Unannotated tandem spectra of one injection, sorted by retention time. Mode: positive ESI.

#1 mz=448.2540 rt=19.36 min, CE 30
59.060 15
88.112 100
102.128 15
285.149 11

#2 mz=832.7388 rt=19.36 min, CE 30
146.932 72
149.002 53
184.074 100
366.405 54
608.900 57

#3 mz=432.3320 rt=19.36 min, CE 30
59.060 16
88.112 100
102.128 14
135.081 16

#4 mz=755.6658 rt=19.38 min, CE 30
184.073 100
287.909 78
330.146 87
470.797 87

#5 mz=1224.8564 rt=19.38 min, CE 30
284.186 90
505.848 81
1092.917 100

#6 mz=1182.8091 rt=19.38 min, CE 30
133.065 100
488.252 50
663.458 97
737.825 48
872.731 57
950.883 47
1027.254 60

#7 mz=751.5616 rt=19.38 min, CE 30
88.112 100
132.042 5
158.096 5
425.089 5

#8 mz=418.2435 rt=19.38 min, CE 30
50.217 23
51.651 21
80.137 22
88.112 100
140.452 22
161.306 22
361.479 22

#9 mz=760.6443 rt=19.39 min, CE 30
86.086 44
89.059 74
123.117 52
133.086 100
184.073 66
503.409 52

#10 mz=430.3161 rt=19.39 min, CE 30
76.960 29
88.112 100
102.127 30
116.983 30
401.477 31

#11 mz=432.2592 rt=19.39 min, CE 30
59.590 14
88.112 100
102.127 15
260.380 13
281.634 13
367.926 14

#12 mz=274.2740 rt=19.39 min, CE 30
199.220 12
239.128 15
274.273 100

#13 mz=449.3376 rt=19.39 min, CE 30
59.060 100
60.081 16
88.112 37
181.829 13

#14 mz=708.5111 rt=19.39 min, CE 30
88.112 21
162.828 21
412.104 20
446.360 18
495.267 79
551.325 100
607.392 71
663.456 28

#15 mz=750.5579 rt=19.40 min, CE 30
83.085 3
88.112 100
95.085 4
121.101 4
338.312 3
492.412 4
506.426 6
507.432 4
534.459 3
720.295 3

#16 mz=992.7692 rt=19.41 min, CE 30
107.371 76
207.823 88
253.594 100
260.346 85
430.271 89
898.753 97

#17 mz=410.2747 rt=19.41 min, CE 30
51.724 90
79.848 82
85.302 99
88.112 98
130.153 99
162.666 92
261.645 100
289.279 98

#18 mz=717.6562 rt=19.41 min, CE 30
81.876 16
120.540 16
129.314 13
255.612 16
277.652 18
398.830 17
717.661 100

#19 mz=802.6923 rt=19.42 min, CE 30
184.074 100
385.460 58
763.415 64

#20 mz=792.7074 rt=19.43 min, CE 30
88.112 100
184.073 48
378.047 38
407.909 35

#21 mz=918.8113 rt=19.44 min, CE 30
120.659 86
137.966 93
184.073 100
623.086 89

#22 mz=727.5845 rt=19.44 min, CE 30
159.079 22
197.081 83
296.294 29
313.303 26
447.755 21
480.018 22
534.177 22
564.870 23
709.688 43
727.577 100

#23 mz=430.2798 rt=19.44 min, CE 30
51.632 12
60.691 13
84.323 13
88.112 100
90.361 13
99.397 13
102.128 21
157.676 15
402.599 15

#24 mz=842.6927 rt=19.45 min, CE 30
162.555 87
340.021 83
601.093 100

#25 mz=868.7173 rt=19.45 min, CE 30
214.776 86
351.840 92
404.755 100
614.567 100

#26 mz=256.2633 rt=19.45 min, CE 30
59.009 10
128.858 9
194.011 9
256.263 100

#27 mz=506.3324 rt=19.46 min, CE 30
55.651 13
88.112 100
443.386 13
469.795 16

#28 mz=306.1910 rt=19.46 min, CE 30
64.549 96
79.525 95
105.598 100
118.870 90
135.971 98

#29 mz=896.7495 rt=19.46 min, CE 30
102.127 100
119.924 12
551.869 12
715.328 12
724.346 12
780.125 14
896.741 35

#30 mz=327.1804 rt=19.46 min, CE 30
63.107 81
88.545 100

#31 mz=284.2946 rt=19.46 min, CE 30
52.460 23
54.148 23
101.376 21
116.992 21
209.992 26
284.296 100

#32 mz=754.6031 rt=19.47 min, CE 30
88.112 29
102.127 27
146.061 27
172.791 27
184.074 32
199.812 23
261.209 24
311.042 25
754.607 100

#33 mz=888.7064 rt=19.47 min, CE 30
95.086 77
117.998 69
119.086 94
121.101 100
127.949 64
128.052 67
145.102 66
184.073 78
203.180 75
262.831 62
567.448 79
575.510 72
680.443 58
682.644 67

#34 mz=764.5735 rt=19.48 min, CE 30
81.070 4
102.128 100
121.101 4
262.772 3
388.220 4
492.417 8
519.438 5
520.444 14
521.448 7

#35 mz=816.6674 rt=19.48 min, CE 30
121.022 67
174.136 53
184.074 100
197.081 81
204.236 59
505.698 55

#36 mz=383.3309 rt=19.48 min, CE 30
54.015 21
259.240 17
333.895 22
383.327 100

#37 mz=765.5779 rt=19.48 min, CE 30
102.127 100
103.131 12
439.987 6
569.874 8

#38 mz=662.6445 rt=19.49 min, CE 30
74.939 8
88.112 9
439.204 23
495.267 100
551.330 48
607.393 21

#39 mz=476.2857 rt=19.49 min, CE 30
74.096 43
88.112 100
210.778 31
411.493 29

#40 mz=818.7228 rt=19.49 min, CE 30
88.112 29
90.958 100
184.073 35
264.158 17
293.735 18
350.812 17

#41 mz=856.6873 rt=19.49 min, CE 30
184.073 100
289.210 66
431.726 82
645.846 74

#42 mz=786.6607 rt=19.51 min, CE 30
88.112 100
109.031 38
116.869 40
121.101 38
145.100 37
151.031 44
184.074 79
521.455 67
640.286 45

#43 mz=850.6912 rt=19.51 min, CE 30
132.173 74
143.248 78
167.582 69
175.330 89
184.074 100
242.455 69
256.663 72
323.745 72

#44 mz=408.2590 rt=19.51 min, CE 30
88.112 100
105.197 99
169.214 99
178.334 71

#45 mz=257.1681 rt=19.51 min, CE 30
84.041 11
175.088 12
257.167 100

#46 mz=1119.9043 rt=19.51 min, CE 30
172.880 90
205.156 88
294.244 87
406.086 80
673.697 100

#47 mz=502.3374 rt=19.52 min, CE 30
59.060 26
68.527 23
88.112 100
99.297 22
126.746 22
146.003 26
161.788 30

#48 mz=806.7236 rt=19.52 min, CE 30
88.112 100
94.245 25
104.415 25
104.816 25
106.633 25
115.479 25
350.702 27

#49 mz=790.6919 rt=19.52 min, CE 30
89.059 99
184.074 100
191.055 68
420.786 67
705.629 74

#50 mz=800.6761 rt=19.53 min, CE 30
95.085 51
109.101 39
121.101 51
135.117 63
184.074 73
206.224 28
277.770 28
505.427 67
536.347 30
543.442 100
557.459 91
763.136 32

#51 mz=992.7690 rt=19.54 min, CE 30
327.706 80
522.238 100
774.941 83
881.070 83

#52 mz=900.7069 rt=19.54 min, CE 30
97.324 60
107.087 58
137.739 59
153.218 59
154.407 59
184.074 100
188.734 56
585.709 62

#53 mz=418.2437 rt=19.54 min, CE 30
59.060 31
74.096 38
88.112 100
102.127 48
203.819 34
224.812 33
250.195 28
348.296 29
367.333 26
397.952 38

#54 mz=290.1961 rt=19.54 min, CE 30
70.804 34
73.683 34
77.821 37
93.431 36
169.086 100
267.221 34

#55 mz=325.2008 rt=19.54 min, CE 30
57.611 100
125.059 84
155.514 91
158.165 99

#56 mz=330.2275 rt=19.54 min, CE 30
54.079 49
62.009 51
88.112 100
206.179 67

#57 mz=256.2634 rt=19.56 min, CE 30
79.111 9
159.972 8
182.957 12
221.120 9
256.264 100

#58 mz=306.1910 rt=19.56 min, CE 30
50.809 85
51.631 92
53.383 100
56.582 85
85.511 94
161.661 99

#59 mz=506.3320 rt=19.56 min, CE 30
59.060 23
62.312 15
88.112 100
102.128 19
174.515 16
283.651 16

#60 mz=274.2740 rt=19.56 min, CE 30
52.082 14
157.120 15
193.122 16
274.274 100

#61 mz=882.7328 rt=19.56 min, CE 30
132.861 95
397.834 90
400.942 100

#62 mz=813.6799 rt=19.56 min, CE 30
91.054 58
95.086 91
121.101 83
123.117 49
134.103 51
135.117 100
161.132 92
184.074 65
197.081 80
297.241 73
520.446 81
555.442 71
556.443 99
584.478 58

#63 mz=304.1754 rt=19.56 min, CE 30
80.621 96
92.536 100
94.662 98
107.875 99
108.286 89
120.164 97
157.769 98

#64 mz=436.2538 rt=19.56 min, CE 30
71.085 9
149.023 100
167.035 21
389.446 5

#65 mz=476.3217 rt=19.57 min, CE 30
66.953 35
88.112 100
102.127 81
192.150 33
460.845 42

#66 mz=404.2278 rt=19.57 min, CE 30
86.793 21
88.112 100
92.452 21
102.128 39
110.876 22

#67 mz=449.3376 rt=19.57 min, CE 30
59.060 100
88.112 46
125.008 14
130.081 16

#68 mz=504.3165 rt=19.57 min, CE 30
80.896 19
88.112 100
102.128 52
132.354 19
140.516 20
203.640 18

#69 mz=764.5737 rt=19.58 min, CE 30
81.070 4
95.086 4
102.127 100
109.101 4
312.313 4
519.441 5
520.450 7
521.450 5

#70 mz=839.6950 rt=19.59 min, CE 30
95.085 97
121.101 93
179.151 55
184.074 61
420.927 57
519.449 100
520.446 64
574.653 68
715.144 57

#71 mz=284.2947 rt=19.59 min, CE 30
54.688 18
78.234 17
264.448 19
284.293 100

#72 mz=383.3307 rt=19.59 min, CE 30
88.112 19
107.196 16
110.305 15
125.333 15
226.700 16
247.241 21
383.333 100

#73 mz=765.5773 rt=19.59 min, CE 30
102.128 100
103.131 11
120.871 6
129.097 6
356.957 7
382.129 7
421.356 6
483.814 6
583.754 7
599.560 7

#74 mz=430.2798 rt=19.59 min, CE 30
51.649 17
59.708 17
79.713 20
88.112 100
89.563 19
102.128 38
106.590 20
152.160 19

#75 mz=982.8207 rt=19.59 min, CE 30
114.075 5
177.816 5
282.279 100
283.285 5
294.280 12
310.310 8
433.881 5
575.507 20
603.566 6
911.007 5

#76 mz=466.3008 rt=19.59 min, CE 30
88.112 100
194.210 58
358.112 52
376.762 64
448.839 77

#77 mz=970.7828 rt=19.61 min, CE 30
121.895 8
123.846 10
135.117 9
176.854 9
282.279 100
283.282 60
284.284 9
310.313 25
466.032 10
549.486 17
563.504 60
577.524 18

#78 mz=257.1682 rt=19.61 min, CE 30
85.148 10
87.780 11
147.589 13
257.168 100

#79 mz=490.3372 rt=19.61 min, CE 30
59.060 26
88.112 100
102.127 26
170.988 16

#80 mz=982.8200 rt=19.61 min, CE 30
122.026 18
216.078 18
282.279 100
283.282 29

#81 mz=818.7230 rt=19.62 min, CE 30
88.112 100
184.074 83
293.030 34

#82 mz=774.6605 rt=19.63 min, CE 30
95.085 88
102.128 62
121.102 82
123.117 79
124.891 62
180.882 52
184.074 84
192.051 52
515.088 90
517.417 100
531.438 83
533.449 72

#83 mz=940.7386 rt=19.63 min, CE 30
105.070 60
121.101 81
131.086 56
133.101 75
145.102 51
184.074 63
201.165 100
238.286 43
426.214 48
504.876 51
621.487 89

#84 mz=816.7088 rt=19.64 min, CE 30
165.844 100
184.073 99
391.009 93
640.326 88

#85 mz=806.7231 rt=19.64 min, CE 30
88.112 100
138.026 29
184.075 30
226.282 30
328.069 26
360.762 29
461.518 30
657.432 30

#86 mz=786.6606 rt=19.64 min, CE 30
88.112 48
184.074 70
519.440 100
529.424 69

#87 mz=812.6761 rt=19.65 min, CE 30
95.086 81
109.101 88
121.101 100
184.073 56

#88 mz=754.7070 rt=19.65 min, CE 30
100.588 77
105.812 82
118.948 99
152.631 99
199.258 86
344.560 100

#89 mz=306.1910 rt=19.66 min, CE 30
58.572 93
83.606 90
85.770 94
117.980 100
211.980 97

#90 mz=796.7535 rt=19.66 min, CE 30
88.112 100
124.757 37
156.249 36
206.709 34
308.146 36
699.836 39

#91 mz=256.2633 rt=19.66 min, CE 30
56.081 9
60.962 10
68.903 11
81.900 8
113.924 11
135.956 9
256.263 100

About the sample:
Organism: Caenorhabditis elegans
Instrument: Thermo Orbitrap ID-X Tribrid
Medium: NGM plates with OP50, 51 mM NaCl
Time: day 1 adult
Genotype: osm-8(dr170) mutant
Material: whole worms (day 1 adults)
Method: positive mode lipidomics, C18
Run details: sample source: C.Elegans tissue
Data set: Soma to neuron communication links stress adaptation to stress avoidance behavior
